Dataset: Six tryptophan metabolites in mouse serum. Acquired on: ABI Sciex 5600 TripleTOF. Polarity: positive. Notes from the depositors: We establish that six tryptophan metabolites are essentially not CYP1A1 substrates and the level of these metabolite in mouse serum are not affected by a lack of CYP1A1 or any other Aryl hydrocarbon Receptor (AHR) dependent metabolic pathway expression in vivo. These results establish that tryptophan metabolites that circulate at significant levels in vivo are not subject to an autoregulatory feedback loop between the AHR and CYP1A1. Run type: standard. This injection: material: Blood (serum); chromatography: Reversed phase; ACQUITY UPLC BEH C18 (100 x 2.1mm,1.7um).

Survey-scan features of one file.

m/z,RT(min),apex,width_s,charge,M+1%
191.9357,8.81,2.3e2,16,-,-
163.0743,8.81,2.1e2,21,-,-
315.1777,8.81,2.1e2,21,-,-
249.1091,8.81,1.9e2,13,-,-
363.0726,8.81,1.1e2,10,-,-
323.1498,8.81,9.5e1,21,-,-
245.1003,8.81,9.3e1,18,-,-
520.3339,8.81,9.0e1,26,-,-
140.9924,8.81,8.8e1,31,-,-
209.9441,8.81,8.6e1,41,-,-
348.8857,8.81,8.3e1,31,-,-
192.9301,8.81,8.2e1,23,-,-
61.0076,8.81,6.7e1,70,-,-
249.1825,8.85,2.3e2,18,-,-
293.8562,8.85,1.6e2,26,-,-
80.0502,8.85,1.1e2,18,-,-
293.1761,8.85,1.0e2,16,-,-
69.0116,8.85,9.7e1,39,-,-
283.1855,8.85,8.3e1,21,-,-
329.1585,8.85,7.0e1,36,-,-
121.0995,8.85,4.7e1,34,-,-
417.1652,8.89,5.0e2,16,-,-
301.1411,8.89,2.9e2,16,-,-
513.1833,8.89,2.2e2,16,-,-
311.1454,8.89,1.7e2,18,-,-
138.9780,8.89,1.2e2,47,-,-
269.1369,8.89,1.2e2,26,-,-
369.1878,8.89,1.1e2,8,-,-
279.1585,8.89,1.1e2,41,-,-
195.1213,8.89,7.2e1,13,-,-
223.0963,8.89,6.6e1,31,-,-
241.8824,8.89,6.3e1,16,-,-
55.0066,8.94,2.3e2,21,-,-
276.1191,8.94,5.9e1,44,-,-
787.5997,8.94,5.3e1,13,-,-
296.8617,8.98,6.7e1,31,-,-
283.1523,9.02,4.8e1,23,-,-
241.1051,9.07,7.8e1,96,-,-
299.1480,9.07,6.4e1,39,-,-
252.1580,9.07,6.2e1,23,-,-
365.1895,9.07,5.8e1,10,-,-
158.0966,9.07,3.8e1,23,-,-
225.1103,9.11,9.4e1,52,-,-
323.1434,9.11,6.7e1,23,-,-
207.1015,9.11,5.1e1,21,-,-
310.2084,9.11,4.6e1,13,-,-
135.0794,9.11,3.7e1,28,-,-
392.2884,9.15,2.1e2,23,-,-
234.0949,9.15,1.4e2,13,-,-
183.0730,9.15,1.2e2,10,-,-
350.0635,9.15,1.2e2,16,-,-
191.0680,9.15,8.6e1,47,-,-
311.1177,9.15,7.8e1,23,-,-
281.1385,9.15,6.5e1,26,-,-
377.0931,9.15,6.4e1,26,-,-
281.1735,9.15,5.8e1,23,-,-
155.1071,9.15,5.0e1,31,-,-
109.1000,9.15,4.6e1,91,-,-
267.1198,9.15,4.5e1,28,-,-
52.0057,9.15,4.1e1,21,-,-
241.8853,9.20,8.9e1,21,-,-
285.8793,9.20,6.8e1,21,-,-
333.1489,9.20,6.4e1,23,-,-
267.1566,9.20,6.4e1,36,-,-
55.0089,9.24,2.1e2,39,-,-
291.8640,9.24,5.3e1,21,-,-
199.1309,9.24,4.9e1,18,-,-
157.1209,9.24,4.9e1,28,-,-
94.9654,9.24,2.9e1,16,-,-
186.9808,9.28,5.3e1,34,-,-
157.9659,9.28,4.8e1,26,-,-
56.0495,9.28,3.3e1,16,-,-
143.1067,9.28,3.0e1,23,-,-
245.8919,9.33,7.8e1,26,-,-
393.2115,9.33,7.4e1,28,-,-
243.8864,9.33,5.4e1,31,-,-
69.0444,9.33,5.0e1,132,-,-
226.9106,9.33,4.9e1,23,-,-
226.9522,9.33,4.4e1,23,-,-
271.1147,9.37,1.1e2,28,-,-
253.1794,9.37,8.8e1,23,-,-
117.9585,9.37,5.7e1,85,-,-
245.0785,9.41,1.3e2,28,-,-
332.0950,9.41,9.4e1,23,-,-
223.0952,9.41,8.2e1,34,-,-
331.8865,9.41,7.4e1,36,-,-
253.9093,9.41,6.5e1,52,-,-
142.9641,9.41,5.6e1,39,-,-
111.0801,9.41,4.5e1,28,-,-
128.9711,9.46,2.1e2,13,-,-
361.2391,9.46,1.7e2,13,-,-
536.1647,9.46,1.3e2,34,-,-
125.0953,9.46,1.2e2,18,-,-
110.0082,9.46,1.0e2,21,-,-
519.1437,9.46,9.9e1,23,-,-
167.1053,9.46,9.8e1,21,-,-
123.0975,9.46,9.6e1,23,-,-
141.0699,9.46,8.7e1,26,-,-
215.1252,9.46,8.0e1,41,-,-
204.0977,9.46,7.8e1,75,-,-
129.0523,9.46,7.6e1,49,-,-
102.0911,9.46,7.4e1,26,-,-
279.1200,9.46,7.3e1,28,-,-
209.0797,9.46,5.9e1,31,-,-
184.8865,9.46,5.9e1,26,-,-
77.9985,9.46,4.8e1,47,-,-
201.0722,9.46,4.6e1,28,-,-
186.9556,9.50,3.1e2,31,-,-
315.1745,9.50,2.4e2,16,-,-
253.1047,9.50,2.4e2,31,-,-
323.1823,9.50,2.3e2,23,-,-
313.1627,9.50,1.8e2,18,-,-
239.1261,9.50,1.7e2,18,-,-
371.3146,9.50,1.6e2,13,-,-
363.0747,9.50,1.4e2,23,-,-
53.8440,9.50,1.4e2,26,-,-
336.1299,9.50,1.4e2,44,-,-
256.0824,9.50,1.3e2,34,-,-
265.1787,9.50,1.0e2,36,-,-
349.2035,9.50,1.0e2,21,-,-
481.2635,9.50,1.0e2,26,-,-
177.0902,9.50,9.2e1,21,-,-
87.9371,9.50,8.2e1,44,-,-
313.9052,9.50,7.4e1,83,-,-
262.8572,9.50,6.7e1,31,-,-
121.0641,9.50,6.6e1,62,-,-
237.8666,9.50,5.9e1,39,-,-
79.0210,9.50,4.9e1,28,-,-
177.1259,9.50,4.9e1,23,-,-
165.0903,9.50,4.7e1,18,-,-
117.9340,9.54,3.5e2,396,-,-
341.0947,9.54,2.0e2,26,-,-
145.9289,9.54,1.9e2,13,-,-
235.1303,9.54,1.7e2,18,-,-
62.8652,9.54,1.4e2,26,-,-
139.9870,9.54,1.3e2,18,-,-
77.3423,9.54,1.3e2,28,-,-
314.1470,9.54,1.2e2,28,-,-
134.0805,9.54,1.1e2,16,-,-
445.1174,9.54,1.1e2,21,-,-
67.0216,9.54,1.0e2,16,-,-
221.1537,9.54,8.7e1,31,-,-
249.1469,9.54,8.1e1,31,-,-
139.0750,9.54,6.9e1,28,-,-
227.1277,9.54,6.6e1,52,-,-
211.0935,9.54,5.3e1,39,-,-
315.1785,9.58,2.1e2,28,-,-
359.2038,9.58,6.8e1,34,-,-
285.1307,9.63,1.4e2,18,-,-
115.9379,9.63,3.7e1,13,-,-
295.1508,9.67,1.1e2,70,-,-
189.0738,9.67,8.8e1,21,-,-
290.8583,9.67,6.0e1,36,-,-
257.1421,9.71,7.9e1,21,-,-
305.1557,9.76,1.3e2,65,-,-
365.1948,9.76,8.0e1,41,-,-
425.2136,9.76,4.2e1,21,-,-
79.9963,9.76,3.7e1,23,-,-
267.1582,9.80,1.2e2,31,-,-
351.1000,9.80,9.6e1,21,-,-
348.8887,9.80,9.6e1,36,-,-
101.9633,9.80,7.6e1,52,-,-
132.9653,9.80,5.7e1,18,-,-
186.1173,9.80,5.3e1,18,-,-
353.1908,9.80,5.2e1,28,-,-
167.0734,9.80,5.1e1,13,-,-
91.0545,9.80,3.9e1,23,-,-
88.0754,9.80,3.4e1,26,-,-
55.0085,9.84,2.4e2,36,-,-
311.1467,9.84,1.3e2,10,-,-
389.2506,9.89,7.1e2,16,1,22
367.2696,9.89,1.5e2,28,-,-
250.1791,9.89,8.4e1,18,-,-
221.1162,9.89,5.8e1,62,-,-
211.1656,9.93,4.4e1,21,-,-
191.1273,9.97,7.2e2,10,-,-
262.0501,9.97,2.7e2,10,-,-
73.0282,9.97,2.7e2,10,-,-
499.2050,9.97,2.4e2,10,-,-
337.1636,9.97,1.3e2,21,-,-
193.1227,9.97,1.2e2,10,-,-
225.9120,9.97,1.0e2,13,-,-
223.1296,9.97,1.0e2,39,-,-
157.0830,9.97,9.2e1,52,-,-
265.1417,9.97,8.7e1,28,-,-
217.3526,9.97,8.6e1,21,-,-
184.8857,9.97,7.9e1,39,-,-
186.9816,9.97,5.7e1,26,-,-
155.1061,9.97,5.7e1,21,-,-
156.0417,10.02,1.3e2,28,-,-
215.0881,10.02,1.3e2,21,-,-
195.1382,10.02,1.3e2,13,-,-
292.1032,10.02,1.2e2,31,-,-
62.8662,10.02,1.2e2,8,-,-
371.1018,10.02,9.8e1,31,-,-
277.1047,10.02,7.6e1,10,-,-
212.8806,10.02,6.8e1,34,-,-
69.0106,10.02,6.8e1,39,-,-
193.1585,10.06,2.1e2,23,-,-
209.1164,10.06,2.1e2,16,-,-
237.1087,10.06,1.6e2,21,-,-
309.1664,10.06,1.4e2,16,-,-
241.8831,10.06,1.2e2,54,-,-
185.0821,10.06,1.0e2,16,-,-
243.8838,10.06,8.7e1,28,-,-
151.1116,10.06,8.5e1,26,-,-
298.8568,10.06,8.4e1,21,-,-
135.9262,10.06,8.4e1,67,-,-
59.0492,10.06,5.4e1,80,-,-
425.1682,10.10,6.0e2,21,-,-
542.2456,10.10,1.1e2,16,-,-
193.1197,10.10,1.0e2,31,-,-
109.1013,10.10,5.4e1,23,-,-
144.0650,10.10,5.1e1,26,-,-
345.1458,10.15,1.5e2,16,-,-
271.1517,10.15,1.4e2,26,-,-
285.1309,10.15,1.3e2,34,-,-
363.0756,10.15,1.3e2,23,-,-
307.1140,10.15,9.7e1,16,-,-
207.1388,10.15,8.1e1,16,-,-
301.0734,10.15,6.9e1,36,-,-
367.1732,10.15,6.5e1,18,-,-
87.9239,10.15,5.2e1,26,-,-
185.1157,10.19,2.5e2,28,-,-
393.2946,10.19,2.3e2,23,-,-
265.1756,10.19,2.2e2,26,-,-
253.1791,10.19,2.0e2,26,-,-
233.1515,10.19,2.0e2,21,-,-
536.1627,10.19,1.7e2,28,-,-
441.2080,10.19,1.5e2,21,-,-
140.9910,10.19,1.2e2,26,-,-
183.0706,10.19,1.1e2,18,-,-
305.1363,10.19,1.1e2,23,-,-
235.1680,10.19,9.2e1,57,-,-
186.9784,10.19,8.9e1,21,-,-
69.0445,10.19,8.7e1,34,-,-
177.0547,10.19,8.0e1,28,-,-
160.9628,10.19,7.6e1,49,-,-
125.9855,10.19,6.7e1,75,-,-
392.2870,10.23,2.6e2,16,-,-
273.1660,10.23,1.7e2,13,-,-
309.2014,10.23,1.7e2,21,-,-
275.8882,10.23,1.6e2,28,-,-
349.1880,10.23,1.4e2,26,-,-
310.1138,10.23,1.3e2,44,-,-
239.1626,10.23,1.1e2,31,-,-
307.1893,10.23,1.0e2,18,-,-
253.9099,10.23,8.5e1,18,-,-
445.1202,10.23,7.3e1,18,-,-
83.9402,10.23,5.8e1,13,-,-
237.1476,10.28,1.4e2,23,-,-
331.8869,10.28,1.2e2,13,-,-
56.1552,10.28,6.6e1,49,-,-
223.1690,10.28,6.0e1,60,-,-
255.1182,10.28,4.2e1,31,-,-
437.2344,10.36,1.2e2,49,-,-
199.0948,10.36,9.6e1,34,-,-
500.2753,10.36,8.3e1,23,-,-
236.1629,10.40,5.3e2,18,-,-
214.1796,10.40,2.0e2,13,-,-
55.0064,10.40,2.0e2,21,-,-
351.1021,10.40,8.8e1,23,-,-
365.1912,10.40,5.4e1,23,-,-
367.2093,10.40,3.9e1,21,-,-
373.1819,10.45,1.6e2,65,-,-
283.1520,10.45,9.0e1,10,-,-
141.0694,10.45,9.0e1,49,-,-
834.5944,10.45,8.5e1,23,-,-
359.2035,10.45,7.7e1,10,-,-
327.0777,10.45,6.0e1,49,-,-
301.1610,10.49,1.9e2,18,-,-
207.1354,10.49,1.2e2,54,-,-
154.9657,10.49,5.5e1,21,-,-
351.1788,10.53,1.5e2,21,-,-
336.1244,10.53,1.0e2,23,-,-
252.1602,10.53,8.4e1,26,-,-
212.8807,10.53,8.2e1,52,-,-
72.0803,10.53,7.2e1,26,-,-
311.1502,10.53,7.2e1,44,-,-
140.9917,10.53,6.7e1,10,-,-
115.9389,10.53,5.2e1,52,-,-
190.9327,10.58,4.5e2,28,-,-
255.0587,10.58,2.8e2,13,-,-
366.1408,10.58,2.4e2,49,-,-
301.1421,10.58,2.4e2,8,-,-
77.3437,10.58,1.6e2,13,-,-
85.9401,10.58,1.6e2,18,-,-
133.9288,10.58,1.6e2,60,-,-
327.1774,10.58,1.2e2,23,-,-
178.1232,10.58,1.1e2,13,-,-
253.1064,10.58,9.5e1,26,-,-
128.9505,10.62,2.7e2,241,-,-
183.0730,10.66,5.5e1,36,-,-
135.9265,10.66,4.8e1,16,-,-
414.2695,10.71,1.2e2,49,-,-
305.1597,10.71,1.2e2,49,-,-
281.1366,10.71,9.2e1,26,-,-
393.2069,10.71,8.7e1,31,-,-
158.0931,10.71,6.7e1,16,-,-
311.1808,10.71,6.5e1,26,-,-
125.0931,10.71,6.0e1,26,-,-
227.1248,10.75,6.4e2,10,-,-
366.1381,10.75,3.1e2,21,-,-
808.5829,10.75,2.5e2,23,-,-
321.1668,10.75,2.5e2,36,-,-
167.9163,10.75,1.6e2,16,-,-
181.0835,10.75,1.5e2,26,-,-
193.0836,10.75,1.4e2,16,-,-
239.1611,10.75,1.3e2,31,-,-
209.1155,10.75,1.3e2,18,-,-
313.9062,10.75,1.0e2,28,-,-
79.9957,10.75,9.7e1,21,-,-
121.0644,10.75,7.8e1,39,-,-
62.8656,10.75,6.7e1,13,-,-
261.1104,10.79,3.5e2,16,-,-
393.2963,10.79,3.2e2,10,-,-
365.1316,10.79,2.2e2,10,-,-
114.9697,10.79,2.0e2,16,-,-
277.1411,10.79,2.0e2,23,-,-
55.0059,10.79,1.4e2,8,-,-
323.1824,10.79,1.3e2,41,-,-
385.1811,10.79,1.3e2,23,-,-
221.1527,10.79,1.2e2,39,-,-
205.0846,10.79,1.1e2,78,-,-
234.1161,10.79,9.8e1,16,-,-
342.0968,10.79,8.5e1,16,-,-
215.1237,10.79,8.1e1,44,-,-
293.1714,10.79,7.9e1,23,-,-
67.0214,10.79,5.6e1,36,-,-
833.5862,10.84,2.5e2,23,-,-
353.2288,10.84,2.3e2,10,-,-
481.2593,10.84,2.3e2,16,-,-
281.1712,10.84,1.8e2,18,-,-
258.8861,10.84,1.7e2,65,-,-
265.1389,10.84,1.3e2,26,-,-
235.1296,10.84,1.2e2,18,-,-
417.1650,10.84,1.1e2,18,-,-
233.0798,10.84,1.1e2,16,-,-
358.1989,10.84,1.1e2,67,-,-
323.1456,10.84,7.8e1,23,-,-
217.8595,10.84,6.9e1,16,-,-
245.1917,10.84,6.8e1,18,-,-
83.9395,10.84,6.6e1,54,-,-
519.1371,10.88,1.1e2,13,-,-
181.1228,10.88,4.5e1,28,-,-
55.0084,10.92,2.2e2,54,-,-
233.1514,10.97,3.6e2,8,-,-
193.1593,10.97,2.8e2,8,-,-
349.1889,10.97,9.4e1,13,-,-
235.1282,10.97,6.5e1,21,-,-
373.2195,11.01,3.6e2,18,-,-
97.9669,11.01,9.5e1,60,-,-
249.1469,11.01,3.8e1,13,-,-
96.9604,11.10,4.5e2,440,-,-
149.0233,11.10,3.3e2,13,-,-
245.0785,11.10,2.5e2,13,-,-
397.1840,11.10,1.8e2,18,-,-
359.2048,11.10,1.2e2,23,-,-
483.2087,11.10,1.1e2,16,-,-
393.2116,11.10,1.0e2,16,-,-
809.5876,11.10,9.5e1,47,-,-
365.1930,11.10,9.2e1,28,-,-
237.1477,11.10,8.8e1,23,-,-
285.1305,11.10,8.3e1,28,-,-
153.1260,11.10,7.3e1,13,-,-
137.9636,11.10,7.2e1,60,-,-
296.8611,11.10,7.0e1,23,-,-
219.1754,11.10,6.9e1,31,-,-
436.3426,11.10,5.8e1,16,-,-
197.1173,11.10,5.2e1,21,-,-
165.0909,11.10,5.0e1,39,-,-
153.0915,11.10,4.8e1,23,-,-
403.1850,11.14,8.0e1,23,-,-
417.2095,11.14,5.3e1,31,-,-
103.9555,11.14,4.1e1,21,-,-
271.0943,11.18,5.4e2,8,-,-
447.2933,11.18,2.9e2,16,1,48
273.1677,11.18,1.9e2,16,-,-
249.1126,11.18,1.9e2,21,-,-
303.8851,11.18,1.4e2,34,-,-
277.1776,11.18,1.0e2,60,-,-
343.1736,11.18,9.2e1,23,-,-
184.9862,11.18,9.0e1,23,-,-
341.1930,11.18,8.8e1,23,-,-
546.3470,11.18,8.6e1,31,-,-
310.2047,11.18,7.8e1,21,-,-
139.0745,11.18,6.3e1,54,-,-
279.1192,11.18,6.1e1,21,-,-
102.0907,11.18,4.3e1,13,-,-
163.1117,11.18,3.9e1,23,-,-
331.2072,11.22,3.2e2,10,-,-
329.1587,11.22,3.0e2,23,-,-
163.0757,11.22,2.7e2,13,-,-
297.1673,11.22,2.6e2,18,-,-
341.0946,11.22,2.2e2,13,-,-
412.7777,11.22,1.7e2,13,-,-
139.1104,11.22,1.1e2,18,-,-
225.9133,11.22,8.4e1,28,-,-
88.0751,11.22,6.7e1,28,-,-
370.8375,11.22,5.9e1,16,-,-
